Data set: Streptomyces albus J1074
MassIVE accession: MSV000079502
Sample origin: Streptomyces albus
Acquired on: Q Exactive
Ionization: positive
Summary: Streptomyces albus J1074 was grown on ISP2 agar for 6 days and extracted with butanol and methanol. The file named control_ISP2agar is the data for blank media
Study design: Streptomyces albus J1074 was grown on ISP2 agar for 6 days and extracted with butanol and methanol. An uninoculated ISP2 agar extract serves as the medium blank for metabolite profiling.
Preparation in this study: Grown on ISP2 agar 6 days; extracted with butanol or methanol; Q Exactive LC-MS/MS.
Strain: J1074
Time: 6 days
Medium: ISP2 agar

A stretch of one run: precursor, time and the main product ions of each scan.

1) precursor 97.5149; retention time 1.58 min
86.007(100)
88.953(6)
90.948(29)

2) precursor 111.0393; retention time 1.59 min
83.050(19)
87.005(10)
88.005(100)
91.055(4)
93.070(21)
97.010(18)
101.026(4)

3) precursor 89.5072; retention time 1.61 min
87.005(100)

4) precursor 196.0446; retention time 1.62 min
80.946(5)
98.956(8)
116.966(100)
130.982(4)
139.982(11)
153.998(4)
171.013(5)
173.029(37)

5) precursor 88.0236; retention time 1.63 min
86.003(10)
86.007(77)
88.022(100)

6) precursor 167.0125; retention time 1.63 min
84.960(100)
102.971(9)
115.970(11)
121.085(11)
125.986(11)
138.986(8)
141.986(8)
143.965(6)
143.976(12)
144.001(7)
149.023(18)
149.096(3)
149.133(6)

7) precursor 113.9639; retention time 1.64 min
90.948(100)
91.058(4)
96.081(4)
108.958(6)
113.964(57)

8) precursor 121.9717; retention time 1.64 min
80.946(94)
98.956(24)
116.966(100)

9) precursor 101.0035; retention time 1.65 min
82.943(15)
83.050(100)
84.089(4)
89.002(37)
98.007(10)

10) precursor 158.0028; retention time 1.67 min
97.008(26)
102.092(5)
106.992(100)
111.969(8)
125.003(98)
158.002(4)

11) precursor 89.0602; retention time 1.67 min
87.005(100)

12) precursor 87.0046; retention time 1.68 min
87.005(100)
87.045(81)
87.081(4)
87.092(12)
87.100(3)

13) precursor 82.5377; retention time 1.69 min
80.035(100)

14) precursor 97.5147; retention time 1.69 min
86.007(100)
88.953(8)
90.948(32)

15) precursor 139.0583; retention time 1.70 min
83.050(3)
93.053(3)
93.070(3)
97.960(12)
114.971(4)
115.970(100)
116.973(6)
121.029(13)
121.048(79)
121.101(3)

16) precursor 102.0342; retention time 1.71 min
84.053(15)
85.029(6)
88.024(31)
90.001(16)
91.001(8)
97.008(100)

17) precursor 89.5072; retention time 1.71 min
87.005(100)

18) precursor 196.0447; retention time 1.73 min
80.946(6)
98.956(8)
116.966(100)
130.982(3)
139.982(12)
171.013(6)
173.029(38)

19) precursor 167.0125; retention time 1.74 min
84.960(100)
93.070(3)
102.971(9)
107.086(8)
115.970(7)
121.085(4)
125.986(8)
138.986(6)
141.987(12)
143.975(13)
143.999(4)
149.023(21)

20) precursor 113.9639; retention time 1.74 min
90.948(100)
91.058(6)
96.081(4)
108.958(6)
113.964(59)

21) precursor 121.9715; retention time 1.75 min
80.946(96)
98.956(23)
116.966(100)

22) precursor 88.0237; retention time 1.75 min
86.007(100)
88.022(93)

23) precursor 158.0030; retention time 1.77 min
97.008(25)
102.092(5)
106.992(93)
111.969(7)
125.003(100)
158.003(5)

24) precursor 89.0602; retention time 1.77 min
87.005(100)

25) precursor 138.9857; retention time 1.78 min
93.053(4)
93.070(3)
97.960(14)
115.970(100)
116.972(6)
121.029(17)
121.048(99)
138.986(79)

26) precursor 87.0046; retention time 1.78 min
87.005(100)
87.045(85)
87.081(3)
87.092(14)

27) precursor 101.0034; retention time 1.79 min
82.942(16)
83.050(100)
89.003(31)
98.008(17)

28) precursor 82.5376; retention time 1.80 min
80.035(100)
82.537(16)

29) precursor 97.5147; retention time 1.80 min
86.007(100)
88.953(13)
89.003(3)
90.948(31)

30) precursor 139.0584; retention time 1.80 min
93.053(3)
93.070(3)
97.960(14)
114.971(3)
115.970(100)
116.972(5)
121.029(13)
121.048(89)

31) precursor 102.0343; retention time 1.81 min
84.053(8)
85.029(7)
86.061(6)
88.024(28)
90.001(20)
91.002(9)
92.063(6)
97.008(100)
99.006(6)

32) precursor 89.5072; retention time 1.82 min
87.005(100)

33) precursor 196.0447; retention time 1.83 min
80.946(5)
98.956(6)
116.966(100)
130.981(4)
139.982(11)
144.961(3)
153.998(4)
171.013(6)
173.029(41)

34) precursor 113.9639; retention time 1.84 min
90.948(100)
91.058(5)
96.081(4)
108.959(8)
113.964(59)

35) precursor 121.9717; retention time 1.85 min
80.946(100)
98.956(23)
116.966(99)

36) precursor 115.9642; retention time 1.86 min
84.960(5)
88.076(10)
90.948(9)
92.948(32)
93.037(100)
96.042(5)
115.964(30)

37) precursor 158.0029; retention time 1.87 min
97.008(29)
102.092(8)
106.992(93)
111.968(9)
125.003(100)
158.002(6)

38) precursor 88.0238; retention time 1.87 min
86.003(18)
86.007(94)
88.022(100)

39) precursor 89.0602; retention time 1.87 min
87.005(100)

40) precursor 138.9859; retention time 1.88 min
93.053(3)
97.960(13)
115.970(100)
116.972(7)
121.029(15)
121.048(97)
138.986(72)
